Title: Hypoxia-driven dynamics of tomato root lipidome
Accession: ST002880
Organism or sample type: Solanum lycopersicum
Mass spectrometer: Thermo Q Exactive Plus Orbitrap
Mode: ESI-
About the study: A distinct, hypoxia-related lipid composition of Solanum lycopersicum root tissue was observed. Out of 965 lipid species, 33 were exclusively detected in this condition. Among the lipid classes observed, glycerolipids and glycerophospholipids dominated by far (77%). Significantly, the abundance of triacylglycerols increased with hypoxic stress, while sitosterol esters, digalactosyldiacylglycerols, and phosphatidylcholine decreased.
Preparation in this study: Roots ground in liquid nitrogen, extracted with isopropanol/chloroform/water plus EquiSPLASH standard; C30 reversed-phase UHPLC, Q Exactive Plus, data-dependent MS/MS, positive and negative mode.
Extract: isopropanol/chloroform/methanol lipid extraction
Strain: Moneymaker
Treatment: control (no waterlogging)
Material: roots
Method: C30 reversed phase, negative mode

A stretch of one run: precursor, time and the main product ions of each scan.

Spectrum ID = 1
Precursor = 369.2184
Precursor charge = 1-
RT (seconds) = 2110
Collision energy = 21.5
peak_mz, INTENSITY
57.893, 4
58.051, 4
112.985, 12
232.987, 35
233.166, 75
295.181, 100

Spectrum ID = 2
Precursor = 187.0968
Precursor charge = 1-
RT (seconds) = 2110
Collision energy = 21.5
peak_mz, INTENSITY
59.012, 1
70.053, 4
70.057, 4
92.930, 1
99.924, 3
100.932, 1
115.920, 2
125.059, 2
125.096, 48
126.099, 3
142.897, 10
143.070, 2
143.107, 1
143.898, 13
158.892, 15
159.893, 20
169.086, 3
187.097, 100

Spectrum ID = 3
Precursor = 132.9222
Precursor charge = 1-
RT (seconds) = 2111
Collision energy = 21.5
peak_mz, INTENSITY
53.052, 3
54.082, 3
71.079, 11
71.084, 5
90.101, 3
100.932, 6
115.919, 100
116.919, 4
132.922, 25

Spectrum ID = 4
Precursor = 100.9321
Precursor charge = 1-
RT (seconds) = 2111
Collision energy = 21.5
peak_mz, INTENSITY
57.033, 3
100.932, 100

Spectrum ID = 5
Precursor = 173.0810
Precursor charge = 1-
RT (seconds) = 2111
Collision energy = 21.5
peak_mz, INTENSITY
59.012, 8
65.938, 2
71.076, 2
76.958, 4
78.953, 4
83.049, 2
89.023, 2
99.924, 2
111.080, 58
112.084, 2
112.984, 12
127.112, 3
129.054, 6
129.091, 5
145.086, 3
155.886, 5
156.893, 3
173.081, 100

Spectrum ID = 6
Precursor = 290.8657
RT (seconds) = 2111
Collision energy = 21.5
peak_mz, INTENSITY
112.985, 3
164.888, 10
258.847, 3
258.876, 100
290.866, 3

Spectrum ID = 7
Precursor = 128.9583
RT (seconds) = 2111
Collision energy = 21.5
peak_mz, INTENSITY
61.987, 18
62.944, 17
82.089, 15
85.028, 100
101.023, 43
108.978, 16

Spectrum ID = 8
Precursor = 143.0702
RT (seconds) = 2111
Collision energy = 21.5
peak_mz, INTENSITY
75.007, 37
100.075, 42
143.071, 100

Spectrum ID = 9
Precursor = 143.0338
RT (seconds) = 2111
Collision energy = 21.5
peak_mz, INTENSITY
61.987, 79
99.044, 84
104.130, 50
113.925, 69
143.034, 100

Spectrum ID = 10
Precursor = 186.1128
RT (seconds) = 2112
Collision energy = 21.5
peak_mz, INTENSITY
70.071, 11
112.984, 3
125.096, 57
139.889, 2
142.094, 3
142.897, 13
143.070, 2
158.892, 22
169.086, 2
186.113, 100

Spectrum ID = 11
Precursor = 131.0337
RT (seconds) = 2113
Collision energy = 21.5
peak_mz, INTENSITY
51.986, 9
58.056, 9
69.033, 10
85.064, 45
87.044, 100
113.024, 10
113.925, 23
131.034, 40

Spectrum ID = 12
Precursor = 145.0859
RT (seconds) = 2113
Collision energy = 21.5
peak_mz, INTENSITY
75.918, 5
82.999, 5
83.049, 45
99.080, 27
100.932, 41
101.059, 47
101.932, 6
115.919, 100
116.920, 6
145.086, 44

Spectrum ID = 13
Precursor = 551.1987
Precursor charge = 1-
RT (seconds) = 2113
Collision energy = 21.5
peak_mz, INTENSITY
68.994, 10
112.984, 100

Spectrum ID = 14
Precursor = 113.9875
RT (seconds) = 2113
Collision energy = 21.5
peak_mz, INTENSITY
57.033, 3
59.049, 5
68.994, 100
69.998, 85
113.988, 17

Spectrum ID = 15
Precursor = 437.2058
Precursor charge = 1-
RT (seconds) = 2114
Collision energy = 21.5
peak_mz, INTENSITY
68.994, 9
70.096, 3
112.984, 100

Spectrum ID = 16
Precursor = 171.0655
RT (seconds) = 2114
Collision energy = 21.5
peak_mz, INTENSITY
68.994, 8
74.960, 44
76.956, 60
102.955, 16
109.064, 10
112.984, 100
127.075, 99
127.112, 16
146.134, 5
171.065, 48

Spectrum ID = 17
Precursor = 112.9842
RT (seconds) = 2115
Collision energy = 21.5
peak_mz, INTENSITY
59.049, 2
68.994, 100
112.984, 9

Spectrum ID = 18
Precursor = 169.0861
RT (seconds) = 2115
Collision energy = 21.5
peak_mz, INTENSITY
71.049, 8
83.049, 4
97.064, 5
123.080, 3
125.059, 8
125.096, 100
126.100, 2
169.086, 39

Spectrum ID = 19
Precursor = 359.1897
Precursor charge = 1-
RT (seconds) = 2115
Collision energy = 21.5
peak_mz, INTENSITY
50.068, 16
112.985, 34
119.857, 17
233.165, 100
251.784, 21
292.251, 20
295.182, 43
313.796, 20
359.188, 25

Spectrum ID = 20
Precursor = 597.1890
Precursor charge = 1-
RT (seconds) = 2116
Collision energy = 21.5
peak_mz, INTENSITY
52.937, 2
60.054, 2
70.924, 6
70.928, 8
91.021, 3
100.932, 15
112.984, 14
115.919, 48
153.916, 2
158.974, 100
267.306, 2

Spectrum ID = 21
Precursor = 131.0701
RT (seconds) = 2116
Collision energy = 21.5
peak_mz, INTENSITY
71.084, 19
71.089, 20
71.092, 18
85.064, 30
87.044, 100
99.924, 7
113.925, 14
131.070, 64

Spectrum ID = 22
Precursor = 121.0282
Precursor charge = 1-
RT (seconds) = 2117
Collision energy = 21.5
peak_mz, INTENSITY
54.954, 2
71.028, 4
71.033, 8
80.004, 2
94.029, 6
121.028, 100

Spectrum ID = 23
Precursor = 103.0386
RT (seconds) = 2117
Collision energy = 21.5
peak_mz, INTENSITY
57.033, 100
59.012, 6
59.049, 20
103.038, 33

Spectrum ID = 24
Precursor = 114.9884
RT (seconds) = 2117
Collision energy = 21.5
peak_mz, INTENSITY
59.012, 7
68.994, 100
71.012, 7
71.049, 6
71.933, 3
97.930, 4
99.924, 30
101.979, 3
114.989, 10

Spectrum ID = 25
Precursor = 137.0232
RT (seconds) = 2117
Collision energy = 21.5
peak_mz, INTENSITY
93.033, 100
93.044, 20
94.028, 10
108.020, 24
137.023, 89

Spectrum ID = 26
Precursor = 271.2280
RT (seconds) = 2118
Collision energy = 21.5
peak_mz, INTENSITY
68.994, 4
69.955, 3
69.959, 16
112.984, 84
177.844, 2
271.228, 100

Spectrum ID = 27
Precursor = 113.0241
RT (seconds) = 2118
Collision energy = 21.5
peak_mz, INTENSITY
59.049, 2
68.994, 100

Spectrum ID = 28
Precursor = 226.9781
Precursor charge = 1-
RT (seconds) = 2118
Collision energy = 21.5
peak_mz, INTENSITY
68.994, 8
112.984, 100

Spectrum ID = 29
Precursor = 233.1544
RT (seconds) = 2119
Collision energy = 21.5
peak_mz, INTENSITY
100.925, 1
112.984, 10
115.919, 1
116.919, 2
137.820, 1
138.999, 24
157.884, 11
158.883, 3
158.892, 7
159.065, 6
159.893, 8
176.941, 2
188.942, 10
200.865, 5
200.939, 31
201.864, 3
201.940, 29
233.155, 100

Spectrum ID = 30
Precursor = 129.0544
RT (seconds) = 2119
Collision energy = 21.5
peak_mz, INTENSITY
61.986, 13
69.078, 85
69.082, 100
85.028, 53
101.023, 16
129.054, 12

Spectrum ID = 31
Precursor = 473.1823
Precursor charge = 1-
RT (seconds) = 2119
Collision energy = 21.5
peak_mz, INTENSITY
51.042, 3
68.994, 10
112.984, 100
311.263, 3

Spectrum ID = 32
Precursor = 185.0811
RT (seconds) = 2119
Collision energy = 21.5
peak_mz, INTENSITY
97.065, 6
123.080, 6
125.096, 23
140.899, 75
141.054, 4
141.091, 66
156.894, 100
185.081, 47

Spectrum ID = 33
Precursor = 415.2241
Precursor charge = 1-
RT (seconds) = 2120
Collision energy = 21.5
peak_mz, INTENSITY
59.319, 12
64.465, 12
70.390, 100
71.226, 13
73.974, 10
74.539, 11
112.984, 14
129.995, 12
158.568, 12

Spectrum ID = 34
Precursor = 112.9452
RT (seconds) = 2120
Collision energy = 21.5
peak_mz, INTENSITY
59.049, 2
68.994, 100

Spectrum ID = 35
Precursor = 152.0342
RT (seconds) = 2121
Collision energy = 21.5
peak_mz, INTENSITY
108.044, 8
109.028, 4
109.065, 3
122.035, 4
152.034, 100

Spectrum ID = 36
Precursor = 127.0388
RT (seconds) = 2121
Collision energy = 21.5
peak_mz, INTENSITY
71.085, 81
71.089, 54
71.092, 29
75.025, 22
83.049, 100
127.039, 53

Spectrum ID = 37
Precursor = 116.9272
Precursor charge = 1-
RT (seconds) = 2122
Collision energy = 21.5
peak_mz, INTENSITY
59.012, 1
71.049, 1
73.028, 7
99.007, 1
99.924, 12
100.924, 1
116.927, 100

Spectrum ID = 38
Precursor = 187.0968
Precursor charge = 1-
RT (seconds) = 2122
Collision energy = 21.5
peak_mz, INTENSITY
59.012, 2
70.052, 3
70.057, 6
99.924, 3
112.984, 2
115.919, 2
116.927, 2
125.059, 1
125.096, 52
126.099, 3
142.897, 10
143.070, 2
143.106, 2
143.898, 13
158.892, 16
159.893, 18
169.086, 2
187.097, 100

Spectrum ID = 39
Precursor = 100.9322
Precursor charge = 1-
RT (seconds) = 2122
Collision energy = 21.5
peak_mz, INTENSITY
57.033, 3
82.878, 3
100.932, 100

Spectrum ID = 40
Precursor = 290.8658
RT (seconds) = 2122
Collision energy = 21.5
peak_mz, INTENSITY
112.984, 3
164.888, 12
258.847, 3
258.876, 100

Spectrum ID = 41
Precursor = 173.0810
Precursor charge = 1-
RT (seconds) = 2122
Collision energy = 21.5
peak_mz, INTENSITY
57.033, 2
59.012, 7
76.958, 4
78.953, 6
111.080, 61
112.084, 3
112.984, 12
127.111, 3
129.055, 6
129.091, 6
129.878, 3
155.885, 4
156.894, 7
173.081, 100

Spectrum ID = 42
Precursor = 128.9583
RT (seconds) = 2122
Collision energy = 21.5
peak_mz, INTENSITY
70.976, 58
71.928, 12
85.028, 100
101.023, 39

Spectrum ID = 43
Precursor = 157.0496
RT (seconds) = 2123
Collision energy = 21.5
peak_mz, INTENSITY
51.980, 5
70.062, 55
85.065, 9
89.023, 48
98.938, 37
113.059, 77
113.925, 100
157.050, 31

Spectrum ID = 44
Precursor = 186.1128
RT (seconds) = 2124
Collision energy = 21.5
peak_mz, INTENSITY
59.012, 1
63.055, 1
88.039, 2
97.064, 3
99.925, 1
125.096, 60
142.094, 2
142.897, 10
158.892, 19
186.113, 100

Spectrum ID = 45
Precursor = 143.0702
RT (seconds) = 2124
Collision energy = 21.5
peak_mz, INTENSITY
51.013, 41
55.902, 39
81.960, 41
99.043, 93
143.070, 100

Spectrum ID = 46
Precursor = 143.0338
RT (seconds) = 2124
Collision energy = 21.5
peak_mz, INTENSITY
113.925, 66
143.034, 100

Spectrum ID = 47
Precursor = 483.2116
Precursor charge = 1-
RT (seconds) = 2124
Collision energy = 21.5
peak_mz, INTENSITY
52.982, 11
71.086, 50
71.090, 31
100.932, 14
112.984, 59
115.919, 35
158.974, 100
242.829, 12

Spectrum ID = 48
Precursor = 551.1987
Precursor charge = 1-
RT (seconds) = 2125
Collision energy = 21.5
peak_mz, INTENSITY
68.994, 11
112.984, 100

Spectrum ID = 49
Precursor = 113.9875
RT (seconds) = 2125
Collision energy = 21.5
peak_mz, INTENSITY
57.033, 4
59.049, 5
68.994, 100
69.998, 96
113.988, 17

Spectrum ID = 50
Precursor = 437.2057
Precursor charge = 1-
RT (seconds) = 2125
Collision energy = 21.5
peak_mz, INTENSITY
68.994, 9
70.096, 3
112.984, 100

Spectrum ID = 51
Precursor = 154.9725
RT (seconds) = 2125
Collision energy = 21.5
peak_mz, INTENSITY
58.990, 11
60.986, 28
68.994, 20
101.037, 3
111.044, 2
111.080, 4
112.984, 100
154.973, 2

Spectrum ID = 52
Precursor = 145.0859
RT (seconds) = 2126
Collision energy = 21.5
peak_mz, INTENSITY
51.023, 4
83.049, 47
99.080, 29
100.932, 32
101.060, 48
115.919, 100
116.920, 12
116.927, 8
127.039, 6
145.086, 56

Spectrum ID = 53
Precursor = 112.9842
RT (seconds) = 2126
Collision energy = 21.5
peak_mz, INTENSITY
68.994, 100
112.984, 9

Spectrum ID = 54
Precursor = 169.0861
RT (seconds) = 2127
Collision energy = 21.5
peak_mz, INTENSITY
68.904, 2
69.956, 4
69.960, 18
71.049, 6
83.049, 5
97.064, 9
123.080, 4
125.059, 10
125.096, 100
126.098, 3
141.091, 3
169.086, 38

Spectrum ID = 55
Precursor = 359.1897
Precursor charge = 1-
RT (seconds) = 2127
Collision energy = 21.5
peak_mz, INTENSITY
66.931, 13
69.957, 77
69.962, 72
112.984, 26
162.892, 18
233.166, 100
295.181, 43
297.732, 16
359.186, 22

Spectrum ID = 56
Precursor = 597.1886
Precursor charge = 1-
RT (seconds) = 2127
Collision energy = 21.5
peak_mz, INTENSITY
53.021, 2
68.994, 2
100.932, 19
112.984, 16
115.919, 52
158.975, 100
164.181, 2
305.696, 3
448.981, 3
475.793, 3
580.790, 3

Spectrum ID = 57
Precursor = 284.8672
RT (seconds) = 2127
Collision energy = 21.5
peak_mz, INTENSITY
52.977, 4
59.012, 3
70.924, 6
70.928, 8
112.984, 10
158.890, 10
252.877, 100
284.867, 6

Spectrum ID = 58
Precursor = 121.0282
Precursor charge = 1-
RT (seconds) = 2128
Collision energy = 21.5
peak_mz, INTENSITY
56.964, 2
71.030, 10
94.028, 8
121.028, 100

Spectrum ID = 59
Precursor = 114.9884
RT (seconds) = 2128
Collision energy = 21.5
peak_mz, INTENSITY
68.994, 100
71.012, 6
97.930, 5
99.924, 31
114.989, 9

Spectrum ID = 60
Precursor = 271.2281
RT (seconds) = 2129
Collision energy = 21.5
peak_mz, INTENSITY
68.994, 2
112.984, 83
201.050, 2
226.978, 2
271.228, 100

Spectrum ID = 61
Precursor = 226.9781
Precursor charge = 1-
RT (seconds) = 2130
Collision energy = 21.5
peak_mz, INTENSITY
68.994, 9
112.984, 100

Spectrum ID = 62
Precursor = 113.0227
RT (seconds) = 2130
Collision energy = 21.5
peak_mz, INTENSITY
59.049, 2
68.994, 100

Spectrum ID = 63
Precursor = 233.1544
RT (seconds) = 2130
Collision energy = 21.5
peak_mz, INTENSITY
83.049, 2
97.064, 3
112.984, 11
116.919, 2
137.003, 3
138.999, 27
142.936, 2
157.884, 7
158.884, 5
158.892, 6
159.065, 4
159.893, 7
188.942, 8
200.866, 4
200.939, 31
201.865, 4
201.940, 36
233.152, 100

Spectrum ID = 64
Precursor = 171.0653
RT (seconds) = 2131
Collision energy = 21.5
peak_mz, INTENSITY
59.012, 5
68.994, 6
74.960, 29
76.956, 53
83.048, 7
102.955, 15
109.064, 14
111.080, 7
112.984, 100
127.075, 81
127.112, 6
171.065, 45

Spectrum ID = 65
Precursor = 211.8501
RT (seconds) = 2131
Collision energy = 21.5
peak_mz, INTENSITY
95.918, 2
118.923, 3
144.065, 3
167.107, 6
167.144, 2
179.858, 100
180.858, 50
211.848, 17

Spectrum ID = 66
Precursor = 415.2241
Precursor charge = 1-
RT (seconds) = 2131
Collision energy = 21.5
peak_mz, INTENSITY
87.994, 75
170.133, 76
199.253, 92
344.421, 94
402.829, 100

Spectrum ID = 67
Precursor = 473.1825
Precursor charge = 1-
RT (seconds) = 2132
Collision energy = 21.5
peak_mz, INTENSITY
68.994, 9
69.068, 2
70.086, 21
112.984, 100
167.887, 2
169.025, 2
210.030, 2
266.852, 2
441.099, 3

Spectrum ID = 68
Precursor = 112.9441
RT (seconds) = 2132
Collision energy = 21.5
peak_mz, INTENSITY
59.049, 2
68.994, 100

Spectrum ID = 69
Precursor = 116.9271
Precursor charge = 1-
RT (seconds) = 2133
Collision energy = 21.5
peak_mz, INTENSITY
71.049, 1
73.028, 6
99.007, 1
99.924, 9
100.924, 1
116.927, 100

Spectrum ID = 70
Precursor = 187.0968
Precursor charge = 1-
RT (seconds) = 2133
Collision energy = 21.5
peak_mz, INTENSITY
59.012, 2
70.053, 5
70.058, 4
97.065, 2
99.924, 3
115.919, 3
116.927, 3
125.060, 1
125.096, 53
126.099, 3
142.897, 12
143.070, 1
143.898, 16
158.892, 17
159.893, 22
169.050, 1
169.086, 2
187.097, 100

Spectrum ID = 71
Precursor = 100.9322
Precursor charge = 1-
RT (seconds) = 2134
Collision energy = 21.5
peak_mz, INTENSITY
62.009, 3
100.932, 100

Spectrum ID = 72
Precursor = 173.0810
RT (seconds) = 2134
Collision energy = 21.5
peak_mz, INTENSITY
59.012, 4
71.880, 2
76.957, 4
78.029, 2
78.953, 9
86.062, 2
111.080, 55
112.984, 11
129.054, 4
129.091, 5
155.886, 5
156.894, 6
173.081, 100

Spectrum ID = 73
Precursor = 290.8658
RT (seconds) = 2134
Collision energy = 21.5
peak_mz, INTENSITY
164.888, 12
258.848, 4
258.876, 100
290.866, 5

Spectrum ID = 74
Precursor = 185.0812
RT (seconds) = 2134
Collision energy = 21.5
peak_mz, INTENSITY
74.096, 3
90.976, 3
113.096, 4
117.847, 3
123.080, 4
125.096, 20
140.899, 63
141.054, 6
141.091, 53
156.894, 100
185.081, 41
